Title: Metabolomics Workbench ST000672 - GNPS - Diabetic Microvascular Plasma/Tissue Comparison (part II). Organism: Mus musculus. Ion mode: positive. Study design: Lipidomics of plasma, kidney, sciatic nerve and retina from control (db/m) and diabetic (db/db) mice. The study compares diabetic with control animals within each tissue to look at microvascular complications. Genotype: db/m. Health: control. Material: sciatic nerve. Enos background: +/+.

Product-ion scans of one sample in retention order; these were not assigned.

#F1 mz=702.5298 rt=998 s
strong (>30%): 339.2894 364.2615
medium (5-30%): 155.0108 265.2547 266.2857 279.2623 311.2601 313.2744 390.2664 419.2509 561.5234 604.5319 667.4661 684.5687 685.5096
weak (<5%): 312.1861 419.2794 462.2943 570.3902 598.2579 624.8107 642.3533

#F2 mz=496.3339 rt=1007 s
strong (>30%): 414.2661 496.3387
medium (5-30%): 184.0732 408.4207 413.2697 478.3304 479.4054 479.4966
weak (<5%): 88.1142 102.1301 104.1089 125.0036 313.2772 409.2495 411.1118 425.4394 461.4589

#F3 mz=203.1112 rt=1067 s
strong (>30%): 82.9997 101.0085 143.0554 203.1124
medium (5-30%): 101.9506 143.0170
weak (<5%): 101.9658 102.1314 161.0650 161.9698 186.1119

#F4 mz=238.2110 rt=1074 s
strong (>30%): 88.1134
medium (5-30%): 84.0817 89.1172 154.0615 196.1451
weak (<5%): 112.0498 136.9216 155.0791 155.1179 177.9463 196.1117 221.1436

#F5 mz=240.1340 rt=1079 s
strong (>30%): 127.0870 240.1344
medium (5-30%): 84.0812 85.0412 180.9783 181.1248 195.1231 198.1205 205.1029 223.1150
weak (<5%): 73.0299 98.9726 139.0859 142.1240 149.0240 153.1005 155.1181 156.0770 181.0983 198.0907 223.1342 223.1521

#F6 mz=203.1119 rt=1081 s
strong (>30%): 82.9990 101.0085 143.0556 203.1107
medium (5-30%): 101.9497 128.9548 143.0216 161.0680 161.0855 173.1087
weak (<5%): 81.0190 110.9990 119.0204 185.0886

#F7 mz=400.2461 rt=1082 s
strong (>30%): 88.1127 271.1522 339.9679 383.2759 400.2472
medium (5-30%): 88.0825 121.0631 180.9784 256.9634 257.9587 271.1659 338.9668 340.0078
weak (<5%): 165.0878 165.0959 183.0993 196.9420 212.9088 214.9515 277.2230 279.9911 295.8997

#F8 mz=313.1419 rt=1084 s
strong (>30%): 91.0554 149.0236 205.0859 313.1386
weak (<5%): 59.0664 65.0392 102.1243 183.1000 239.0733 281.2450

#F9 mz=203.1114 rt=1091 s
strong (>30%): 82.9987 101.0095 143.0560
medium (5-30%): 101.9481 143.0118 143.0257 161.0585 161.9607 170.1078 203.1116

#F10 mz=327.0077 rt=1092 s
strong (>30%): 98.9855 174.9906 251.0049
medium (5-30%): 88.1131 127.0569 152.0607 153.0788 215.0257 226.1391 250.9894 251.0413 251.0489 253.1539 266.9986 310.1684 310.1789
weak (<5%): 80.9750 84.0826 88.1176 100.1144 226.0712 228.0928

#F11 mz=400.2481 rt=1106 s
strong (>30%): 88.1136 271.1538 339.9670 383.2727 400.2528
medium (5-30%): 165.0936 256.9626 257.9673 338.9605 338.9820 383.2344
weak (<5%): 89.0635 102.1277 121.0676 147.0813 217.9378 219.9207 256.9856 279.9536 296.9558 298.9365 339.9984

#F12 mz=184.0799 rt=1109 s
strong (>30%): 82.9989 101.0083 124.0254 143.0538
medium (5-30%): 84.0837 101.1087 125.1080 142.0339 143.0155 184.0790
weak (<5%): 96.0784 101.9620 111.0074 125.0674 142.0974

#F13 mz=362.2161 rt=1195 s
strong (>30%): 172.9428 241.9877 260.9546
medium (5-30%): 88.1133 98.9763 154.9329 214.9527 214.9886 216.9326 240.9875 279.1673 279.2129 301.9938 302.0461 320.2047 327.2516
weak (<5%): 112.9220 163.0788 172.9648 172.9780 213.9723 279.1386
